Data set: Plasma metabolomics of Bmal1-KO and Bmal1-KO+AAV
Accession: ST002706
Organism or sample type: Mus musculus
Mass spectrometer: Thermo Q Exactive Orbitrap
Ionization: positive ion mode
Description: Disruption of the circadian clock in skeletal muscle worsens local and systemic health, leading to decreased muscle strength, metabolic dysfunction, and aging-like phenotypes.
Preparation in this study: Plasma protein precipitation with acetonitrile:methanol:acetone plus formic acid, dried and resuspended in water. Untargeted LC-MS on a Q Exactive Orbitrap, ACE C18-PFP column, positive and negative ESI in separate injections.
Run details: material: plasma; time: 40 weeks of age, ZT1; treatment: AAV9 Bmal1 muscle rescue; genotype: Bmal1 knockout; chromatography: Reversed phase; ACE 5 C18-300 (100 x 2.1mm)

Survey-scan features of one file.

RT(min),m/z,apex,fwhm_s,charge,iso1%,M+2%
13.74,523.299,2.2e5,5,2,63,-
13.74,306.151,1.5e5,3,-,-,-
13.74,104.103,1.2e5,4,-,-,-
13.74,181.158,3.7e5,4,1,18,-
13.74,507.321,2.3e5,4,2,82,-
13.74,277.154,1.8e5,3,2,20,-
13.74,317.660,1.4e5,3,-,-,-
13.75,496.631,4.9e5,2,1,28,-
13.75,289.678,2.5e5,6,-,-,-
13.75,275.632,1.2e5,1,-,-,-
13.75,290.176,1.6e5,4,-,-,-
13.75,200.172,1.4e5,5,-,-,-
13.75,267.646,6.6e5,5,2,32,-
13.75,515.814,3.9e5,5,2,39,-
13.75,184.073,3.3e5,5,-,-,-
13.76,297.165,3.5e5,6,-,-,-
13.76,975.636,2.7e5,3,1,69,25
13.76,297.146,1.4e5,4,-,-,-
13.78,81.521,1.2e5,3,-,-,-
13.79,84.064,2.8e5,13,-,-,-
13.80,280.654,1.3e5,4,-,-,-
13.80,81.521,1.3e5,1,-,-,-
13.81,253.179,1.4e5,7,-,-,-
13.83,90.526,4.7e5,46,-,-,-
13.83,586.308,1.2e5,5,1,26,-
13.83,99.531,5.1e5,34,-,-,-
13.83,281.247,2.8e5,3,1,23,-
13.83,299.257,1.3e5,3,1,17,-
13.84,534.295,3.2e5,11,1,29,-
13.84,125.986,1.2e5,8,-,-,-
13.86,140.068,3.2e5,4,1,6,-
13.86,111.519,2.0e5,58,-,-,-
13.86,89.507,1.0e5,6,-,-,-
13.86,540.364,8.5e5,3,1,30,6
13.86,596.370,1.6e5,3,1,38,-
13.86,568.337,1.3e5,5,-,-,-
13.86,81.521,1.4e5,3,-,-,-
13.86,562.347,1.4e5,3,1,33,-
13.86,530.322,1.2e5,3,1,36,-
13.87,111.039,7.5e5,35,-,-,-
13.87,780.549,1.6e5,5,-,-,-
13.87,441.335,1.1e5,3,-,-,-
13.87,95.044,1.1e5,41,-,-,-
13.88,239.163,4.0e5,3,1,19,-
13.90,279.231,1.5e5,3,1,21,-
13.90,81.521,1.3e5,1,-,-,-
13.91,255.231,1.8e5,3,1,22,-
13.91,279.101,2.3e5,3,-,-,-
13.91,89.507,1.1e5,2,-,-,-
13.92,522.032,1.6e5,3,1,30,-
13.92,289.659,3.1e5,5,1,5,-
13.92,549.311,1.3e5,4,-,-,-
13.92,272.665,1.1e5,5,2,56,-
13.93,280.654,9.5e5,5,2,32,-
13.93,289.641,2.2e5,5,2,58,-
13.93,288.139,1.1e5,5,-,-,-
13.93,288.640,7.2e5,5,2,31,-
13.93,81.521,1.4e5,2,-,-,-
13.93,301.167,1.3e5,4,-,-,-
13.93,541.327,2.3e5,4,2,66,-
13.93,302.184,1.6e5,3,2,59,-
13.93,281.671,1.4e5,5,2,43,-
13.95,89.507,1.2e5,1,-,-,-
13.95,84.064,2.3e5,3,-,-,-
13.97,84.064,1.9e5,1,-,-,-
13.97,204.138,9.2e5,3,1,14,-
13.97,560.310,2.9e5,9,1,30,14
13.99,327.231,8.1e5,3,1,24,3
13.99,302.304,1.3e5,3,1,20,-
14.00,572.369,8.7e5,3,1,34,7
14.01,594.351,1.5e5,3,1,31,18
14.02,504.341,2.0e5,5,1,33,-
14.03,371.100,1.6e5,2,1,36,21
14.03,297.082,1.1e5,2,1,22,-
14.03,411.092,1.0e5,3,1,33,23
14.03,389.110,2.1e5,3,1,40,23
14.03,506.323,2.0e5,3,1,28,11
14.04,151.035,1.0e5,43,-,-,-
14.04,548.370,8.1e5,4,1,30,7
14.04,519.324,1.6e5,10,-,-,-
14.04,570.351,1.4e5,4,1,35,-
14.04,568.337,1.3e5,1,-,-,-
14.04,542.321,1.3e5,1,1,28,-
14.04,122.547,2.3e5,34,-,-,-
14.05,81.521,1.5e5,19,-,-,-
14.05,209.153,1.9e5,3,1,15,-
14.05,284.161,1.5e5,3,1,18,-
14.05,285.220,1.5e5,3,1,22,-
14.05,266.210,1.1e5,3,-,-,-
14.06,151.075,4.9e5,3,-,-,-
14.06,252.195,1.3e5,3,1,18,-
14.06,343.223,1.2e5,3,1,26,-
14.07,258.242,1.0e5,4,1,20,-
14.07,241.215,1.6e5,20,1,18,-
14.10,600.466,1.6e5,10,1,34,-
14.10,167.012,1.8e5,41,-,-,-
14.10,237.184,1.3e5,3,-,-,-
14.10,102.536,1.1e5,36,-,-,-
14.10,468.307,1.1e5,3,1,24,-
14.16,556.440,3.4e5,9,1,34,7
